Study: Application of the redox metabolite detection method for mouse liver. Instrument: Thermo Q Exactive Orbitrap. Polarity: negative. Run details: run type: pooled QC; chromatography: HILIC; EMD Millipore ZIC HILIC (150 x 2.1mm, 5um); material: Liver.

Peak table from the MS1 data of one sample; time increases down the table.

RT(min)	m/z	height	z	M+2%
7.73	154.087	3.9e4	-	-
7.73	182.010	3.1e4	-	-
7.73	180.926	2.8e4	-	-
7.73	123.009	2.8e4	-	-
7.73	130.051	2.7e4	-	-
7.75	142.999	1.8e5	-	-
7.75	141.067	3.5e4	-	-
7.75	137.025	3.1e4	-	-
7.78	562.995	2.1e5	1	-
7.78	330.131	7.7e4	1	-
7.78	343.968	5.2e4	-	-
7.78	427.941	5.2e4	-	-
7.78	167.028	3.9e4	-	-
7.78	159.078	3.5e4	-	-
7.80	359.049	1.1e5	-	-
7.80	357.032	6.6e4	-	-
7.80	369.099	5.7e4	-	-
7.80	116.035	3.5e4	-	-
7.80	113.061	3.5e4	-	-
7.80	155.072	3.4e4	-	-
7.80	163.017	3.3e4	-	-
7.80	194.082	3.3e4	-	-
7.80	109.041	3.2e4	-	-
7.80	246.962	3.0e4	-	-
7.80	185.007	2.7e4	-	-
7.82	350.976	9.6e4	-	-
7.82	394.944	9.6e4	-	-
7.82	531.943	7.0e4	-	-
7.82	266.999	4.0e4	-	-
7.82	398.967	3.6e4	-	-
7.82	481.972	2.9e4	-	-
7.83	121.030	3.3e5	-	-
7.83	259.985	2.9e5	-	-
7.83	307.989	2.0e5	-	-
7.83	355.052	1.8e5	-	-
7.83	229.987	1.3e5	-	-
7.83	353.036	1.2e5	-	-
7.83	123.902	9.9e4	-	-
7.83	276.988	8.9e4	-	-
7.83	174.013	6.3e4	-	-
7.83	208.935	3.8e4	-	-
7.83	229.997	3.4e4	-	-
7.83	96.985	3.4e4	-	-
7.83	124.015	3.2e4	-	-
7.83	226.977	3.1e4	-	-
7.83	247.994	3.1e4	-	-
7.83	222.981	3.1e4	-	-
7.83	116.080	3.0e4	-	-
7.83	151.981	2.9e4	-	-
7.83	182.010	2.7e4	-	-
7.83	213.982	2.6e4	-	-
7.85	138.986	3.0e5	-	-
7.85	152.989	3.0e5	-	-
7.85	259.977	1.6e5	-	-
7.85	208.986	1.2e5	-	-
7.85	224.980	1.0e5	-	-
7.85	134.865	9.6e4	-	-
7.85	228.000	8.2e4	-	-
7.85	178.992	6.7e4	-	-
7.85	92.928	5.2e4	-	-
7.85	122.991	5.0e4	-	-
7.85	210.983	4.9e4	-	-
7.85	288.146	4.5e4	-	-
7.85	173.082	4.1e4	-	-
7.85	584.977	3.9e4	-	-
7.85	178.815	3.8e4	-	-
7.85	131.071	3.6e4	-	-
7.85	461.982	3.0e4	-	-
7.85	162.093	2.6e4	-	-
7.85	267.074	2.6e4	-	-
7.85	351.074	2.5e4	-	-
7.88	147.030	2.3e5	-	-
7.88	168.018	1.1e5	-	-
7.88	220.984	8.1e4	-	-
7.88	337.059	7.2e4	-	-
7.88	175.025	6.8e4	-	-
7.88	135.024	6.7e4	-	-
7.88	201.052	4.9e4	-	-
7.88	127.077	4.4e4	-	-
7.88	93.001	4.3e4	-	-
7.88	336.046	4.2e4	-	-
7.90	349.039	8.4e4	1	-
7.90	303.058	2.3e5	1	-
7.90	325.041	1.1e5	-	-
7.90	96.977	1.0e5	-	-
7.90	336.054	8.1e4	-	-
7.90	226.013	6.2e4	-	-
7.90	136.863	5.4e4	-	-
7.90	104.007	5.1e4	-	-
7.90	172.143	4.3e4	-	-
7.90	93.019	3.9e4	-	-
7.90	94.925	3.4e4	-	-
7.90	183.968	3.1e4	-	-
7.90	414.541	2.9e4	-	-
7.93	306.052	2.4e5	-	-
7.93	426.937	2.3e5	-	-
7.93	335.042	2.1e5	-	-
7.93	404.058	1.9e5	1	-
7.93	229.987	1.9e5	-	-
7.93	562.995	1.5e5	-	-
7.93	260.993	1.4e5	-	-
7.93	350.976	1.3e5	-	-
7.93	222.098	1.2e5	-	-
7.93	321.985	9.3e4	-	-
7.93	110.991	8.5e4	-	-
7.93	334.047	8.1e4	-	-
7.93	234.697	6.9e4	-	-
7.93	362.994	5.6e4	-	-
7.93	363.038	5.0e4	-	-
7.93	275.979	4.3e4	-	-
7.93	341.019	4.1e4	-	-
7.93	303.975	3.8e4	-	-
7.93	261.981	3.7e4	-	-
7.93	277.995	3.6e4	-	-
7.93	377.059	3.5e4	-	-
7.93	556.071	3.5e4	-	-
7.93	417.951	3.3e4	-	-
7.93	586.993	3.2e4	-	-
7.93	382.551	3.0e4	-	-
7.93	300.040	2.8e4	-	-
7.93	125.900	2.7e4	-	-
7.95	333.069	1.2e5	-	-
7.95	305.082	6.6e4	-	-
7.95	135.024	1.4e5	-	-
7.95	344.036	8.6e4	-	-
7.95	196.075	6.7e4	-	-
7.95	146.082	6.1e4	-	-
7.95	199.805	6.0e4	-	-
7.95	830.104	5.3e4	-	-
7.97	315.023	7.8e4	2	-
7.97	381.543	2.9e4	-	-
7.98	96.970	2.8e5	-	-
7.98	321.044	1.7e5	-	-
7.98	281.058	6.9e4	-	-
7.98	248.700	6.4e4	-	-
7.98	328.061	4.7e4	-	-
7.98	134.988	3.3e4	-	-
7.98	112.040	2.7e4	-	-
8.00	135.035	1.8e5	-	-
8.00	318.987	1.0e5	-	-
8.00	419.091	2.7e4	-	-
8.00	135.072	2.6e4	-	-
8.02	385.110	3.0e4	-	-
8.03	98.967	1.2e5	-	-
8.03	296.135	4.0e4	-	-
8.03	343.034	2.7e4	-	-
8.05	441.073	3.9e4	-	-
8.05	192.989	2.6e5	-	-
8.05	75.009	2.3e5	-	-
8.05	790.942	1.9e5	-	-
8.05	135.025	1.9e5	-	-
8.05	245.114	1.7e5	1	-
8.05	384.119	1.5e5	-	-
8.05	308.067	1.1e5	-	-
8.05	106.996	1.1e5	-	-
8.05	102.056	1.0e5	-	-
8.05	173.093	9.0e4	-	-
8.05	135.038	8.8e4	-	-
8.05	194.986	8.5e4	-	-
8.05	271.067	7.9e4	-	-
8.05	195.811	7.7e4	-	-
8.05	394.992	6.6e4	-	-
8.05	321.985	4.5e4	-	-
8.05	185.969	4.2e4	-	-
8.05	158.119	3.7e4	-	-
8.05	275.013	3.6e4	-	-
8.05	151.076	3.2e4	-	-
8.05	149.010	3.0e4	-	-
8.05	353.054	2.6e4	-	-
8.07	250.947	3.2e4	-	-
8.08	313.023	2.7e5	-	-
8.08	239.004	2.0e5	-	-
8.08	132.868	1.7e5	-	-
8.08	157.012	1.3e5	-	-
8.08	197.808	1.3e5	-	-
8.08	338.973	1.2e5	-	-
8.08	199.983	1.1e5	-	-
8.08	309.046	9.5e4	-	-
8.08	323.060	9.0e4	-	-
8.08	214.971	6.0e4	-	-
8.08	238.007	5.0e4	-	-
8.08	282.055	4.6e4	-	-
8.08	391.001	4.6e4	-	-
8.08	229.959	4.1e4	-	-
8.08	351.008	4.0e4	-	-
8.08	541.133	3.7e4	-	-
8.08	405.097	3.4e4	-	-
8.08	334.059	3.0e4	-	-
8.08	125.061	2.7e4	-	-
8.08	154.963	2.7e4	-	-
8.08	221.182	2.6e4	-	-
8.10	289.037	4.2e4	-	-
8.10	309.023	2.8e4	-	-
8.10	496.992	2.8e4	-	-
8.10	403.063	3.8e4	-	-
8.10	152.035	3.4e4	-	-
8.10	145.020	3.3e4	-	-
8.10	269.014	2.7e4	-	-
8.13	281.051	3.4e5	-	-
8.13	320.998	1.0e5	-	-
8.13	334.992	4.7e4	-	-
8.13	125.900	3.0e4	-	-
8.13	303.002	3.0e4	-	-
8.13	315.031	2.7e4	-	-
8.15	259.985	1.4e5	-	-
8.15	258.985	1.2e5	-	-
8.15	364.991	1.1e5	-	-
8.15	260.993	9.5e4	-	-
8.15	229.987	8.7e4	-	-
8.15	308.981	7.8e4	-	-
8.15	350.976	5.2e4	-	-
8.15	180.991	4.4e4	-	-
8.15	276.987	4.1e4	-	-
8.15	190.988	3.5e4	-	-
8.15	323.043	3.3e4	-	-
8.15	123.999	3.1e4	-	-
8.17	303.034	3.5e4	-	-
8.18	80.965	1.3e5	-	-
8.18	315.057	7.6e4	-	-
8.18	325.095	6.7e4	-	-
8.18	170.028	4.7e4	-	-
8.18	267.025	4.4e4	-	-
8.18	287.038	4.4e4	-	-
8.18	348.055	4.1e4	-	-
8.18	262.976	3.3e4	-	-
8.18	160.062	3.2e4	-	-
8.18	86.025	2.8e4	-	-
8.20	353.090	3.8e4	-	-
8.20	394.939	3.3e4	-	-
8.20	394.944	2.9e4	-	-
8.20	115.004	2.2e5	-	-
8.20	90.971	1.4e5	-	-
8.20	546.958	1.3e5	1	-
8.20	307.989	1.0e5	-	-
8.20	229.987	6.5e4	-	-
8.20	259.977	6.3e4	-	-
8.20	574.086	6.1e4	-	-
8.20	197.005	4.9e4	-	-
8.20	214.996	4.5e4	-	-
8.20	220.008	3.9e4	-	-
8.20	291.036	3.5e4	-	-
8.20	322.083	3.2e4	-	-
8.20	94.993	3.0e4	-	-
8.20	155.072	3.0e4	-	-
8.20	309.916	2.9e4	-	-
8.20	163.113	2.8e4	-	-
8.20	362.994	2.5e4	-	-
8.23	134.047	1.7e5	-	-
8.23	337.042	6.5e4	-	-
8.23	298.943	4.0e4	-	-
8.23	166.023	2.8e4	-	-
8.23	122.991	2.8e4	-	-
8.25	285.536	3.0e5	2	-
8.25	157.037	1.4e5	-	-
8.25	437.026	1.3e5	1	-
8.25	594.064	1.0e5	1	-
8.25	425.569	9.0e4	2	-
8.25	396.971	8.1e4	-	-
8.25	122.968	6.9e4	-	-
8.25	852.151	4.6e4	1	-
8.25	160.025	3.5e4	-	-
8.25	93.019	3.4e4	-	-
8.25	133.014	3.2e4	-	-
8.25	319.031	3.2e4	-	-
8.25	97.004	3.1e4	-	-
8.25	125.900	3.0e4	-	-
8.25	199.098	2.7e4	-	-
8.25	125.061	2.6e4	-	-
8.28	100.986	2.0e5	-	-
8.28	156.943	7.7e4	-	-
8.28	144.007	5.5e4	-	-
8.28	162.960	4.9e4	-	-
8.28	616.047	3.9e4	-	-
8.28	274.130	3.8e4	-	-
8.28	179.019	2.8e4	-	-
8.30	139.985	2.6e5	-	-
8.30	297.883	9.3e4	-	-
8.30	140.978	6.6e4	-	-
8.30	154.948	4.1e4	-	-
8.30	203.054	3.5e4	-	-
8.30	244.906	2.8e4	-	-
8.30	127.040	2.7e4	-	-
8.33	228.932	6.2e4	-	-
8.33	194.991	2.8e4	-	-
8.35	295.885	1.3e5	-	-
8.35	88.040	1.1e5	-	-
8.35	188.939	6.6e4	-	-
8.35	222.915	4.6e4	-	-
8.35	204.913	4.1e4	-	-
8.35	198.954	4.0e4	-	-
8.35	131.071	3.1e4	-	-
8.35	127.999	2.8e4	-	-
8.35	151.076	2.7e4	-	-
8.37	254.015	2.6e5	-	-
8.38	142.999	2.5e5	-	-
8.38	236.005	6.5e4	-	-
8.38	383.047	5.1e4	-	-
8.38	199.134	2.6e4	-	-
8.40	113.024	3.3e5	-	-
8.40	121.030	3.1e5	-	-
8.40	206.950	5.6e4	-	-
8.40	321.096	3.6e4	-	-
8.40	159.066	3.5e4	-	-
8.43	342.075	4.5e4	-	-
8.43	218.950	4.2e4	-	-
8.43	300.040	3.1e4	-	-
8.45	320.092	3.0e5	-	-
8.45	361.008	2.9e4	-	-
8.45	111.009	2.5e5	-	-
8.45	174.041	2.4e5	-	-
8.45	376.137	1.5e5	1	-
8.45	112.986	9.2e4	-	-
8.45	369.121	8.5e4	1	-
8.45	347.026	8.0e4	-	-
8.45	154.015	4.3e4	-	-
8.45	168.012	4.3e4	-	-
8.45	174.013	3.8e4	-	-
8.45	239.140	3.5e4	-	-
8.45	114.020	3.3e4	-	-
8.45	152.981	3.3e4	-	-
8.45	239.115	3.0e4	-	-
8.45	169.014	2.7e4	-	-
8.45	125.900	2.7e4	-	-
8.45	232.094	2.7e4	-	-
8.45	299.880	2.6e4	-	-
8.47	397.116	4.9e4	-	-
8.47	426.937	4.5e4	-	-
8.47	260.992	3.3e4	-	-
8.47	385.116	2.6e4	-	-
8.47	305.052	2.6e4	-	-
8.48	257.982	3.5e5	1	14
8.48	165.019	2.4e5	-	-
8.48	99.009	2.4e5	-	-
8.48	416.947	2.1e5	1	-
8.48	217.029	1.8e5	-	-
8.48	206.031	1.2e5	-	-
8.48	353.072	1.1e5	1	-
8.48	155.994	4.1e4	-	-
8.48	132.067	3.5e4	-	-
8.48	324.083	3.2e4	-	-
8.50	307.084	4.1e4	-	-
8.50	280.029	3.7e4	-	-
8.50	289.054	2.7e4	-	-
8.50	458.903	2.6e4	-	-
8.53	242.052	1.0e5	-	-
8.53	343.967	3.7e4	-	-
8.53	275.041	3.3e4	-	-
8.53	201.038	2.9e4	-	-
8.53	286.919	2.8e4	-	-
8.53	384.078	2.6e4	-	-
8.55	85.029	3.6e5	-	-
8.55	371.066	4.6e4	-	-
8.55	195.123	4.4e4	-	-
8.55	257.026	3.8e4	-	-
8.55	93.019	3.3e4	-	-
8.55	251.009	3.2e4	-	-
8.55	155.071	3.1e4	-	-
8.58	217.033	2.7e5	-	-
8.58	413.092	2.4e5	1	3
8.58	358.025	5.5e4	-	-
8.58	141.092	5.2e4	-	-
8.58	409.061	3.2e4	-	-
8.58	187.061	3.0e4	-	-
8.58	299.036	2.8e4	-	-
8.60	426.937	9.1e4	-	-
8.60	453.092	3.7e4	-	-
8.60	279.053	3.2e4	-	-
8.60	387.078	3.3e5	-	-
8.60	308.099	2.7e5	1	-
8.60	287.011	2.4e5	-	-
8.60	99.009	1.8e5	-	-
8.60	416.948	1.8e5	-	-
8.60	196.979	1.0e5	-	-
8.60	322.083	9.1e4	-	-
8.60	84.009	7.5e4	-	-
8.60	364.992	7.2e4	-	-
8.60	377.043	6.4e4	2	-
8.60	350.975	5.4e4	-	-
8.60	338.078	5.3e4	-	-
8.60	100.040	4.8e4	-	-
8.60	169.123	4.4e4	-	-
8.60	397.018	4.4e4	-	-
8.60	229.987	3.9e4	-	-
8.60	266.151	3.8e4	-	-
8.60	260.992	3.7e4	-	-
8.60	112.040	3.0e4	-	-
8.60	335.043	3.0e4	-	-
8.60	143.046	2.7e4	-	-
8.62	549.112	3.4e4	-	-
8.63	195.063	2.1e5	-	-
8.63	298.029	6.0e4	-	-
8.63	178.044	5.2e4	-	-
8.63	571.095	3.8e4	-	-
8.63	375.079	3.6e4	-	-
8.63	374.086	2.5e4	-	-
8.65	479.088	4.8e4	-	-
8.65	461.078	3.5e4	-	-
8.65	395.013	3.1e4	-	-
8.68	391.110	3.5e5	1	-
8.68	96.977	1.3e5	-	-
